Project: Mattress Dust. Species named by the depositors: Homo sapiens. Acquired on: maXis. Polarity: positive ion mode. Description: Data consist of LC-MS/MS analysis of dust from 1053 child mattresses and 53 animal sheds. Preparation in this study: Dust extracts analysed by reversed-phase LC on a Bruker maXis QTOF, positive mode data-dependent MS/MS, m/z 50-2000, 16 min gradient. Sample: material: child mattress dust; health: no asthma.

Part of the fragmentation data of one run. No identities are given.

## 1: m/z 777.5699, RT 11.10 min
777.570:100
184.074:2
133.088:2

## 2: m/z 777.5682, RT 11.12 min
777.568:100
775.543:7
184.073:5

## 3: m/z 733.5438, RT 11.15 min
733.542:100
184.075:3

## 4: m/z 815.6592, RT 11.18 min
815.659:100
227.199:4

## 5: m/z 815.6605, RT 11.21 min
815.661:100
227.202:7

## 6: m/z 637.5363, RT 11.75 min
283.263:100
311.295:14
284.267:14
637.535:12
255.232:11
312.297:3
269.245:2

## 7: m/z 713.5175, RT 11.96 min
713.517:100

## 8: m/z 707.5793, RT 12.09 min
707.580:100
310.288:6

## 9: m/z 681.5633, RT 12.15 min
681.562:100
283.265:3
199.168:2

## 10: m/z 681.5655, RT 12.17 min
681.565:100
199.168:3
284.268:2
200.175:2
285.273:2

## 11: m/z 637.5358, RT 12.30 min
637.538:100
283.263:13
309.276:7
284.267:3
171.138:3
310.274:3

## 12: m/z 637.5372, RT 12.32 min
637.536:100
283.263:9
284.265:3
309.280:3
171.137:3
311.296:2

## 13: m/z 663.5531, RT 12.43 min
663.553:100
309.278:3

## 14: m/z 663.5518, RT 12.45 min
663.552:100
283.262:5
309.279:3

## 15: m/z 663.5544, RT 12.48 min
663.554:100
309.280:3
661.466:2
283.266:2

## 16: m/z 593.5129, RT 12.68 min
593.512:100
142.939:5

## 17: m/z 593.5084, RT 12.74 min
593.508:100
591.489:3

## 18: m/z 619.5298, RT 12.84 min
619.528:100
227.204:2

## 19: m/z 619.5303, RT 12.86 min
619.529:100

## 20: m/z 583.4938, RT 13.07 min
583.494:100
581.478:11

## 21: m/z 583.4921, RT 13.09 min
583.490:100
581.466:4

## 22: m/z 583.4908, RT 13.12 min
583.489:100
581.476:5

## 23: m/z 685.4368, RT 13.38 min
685.437:100
608.393:4
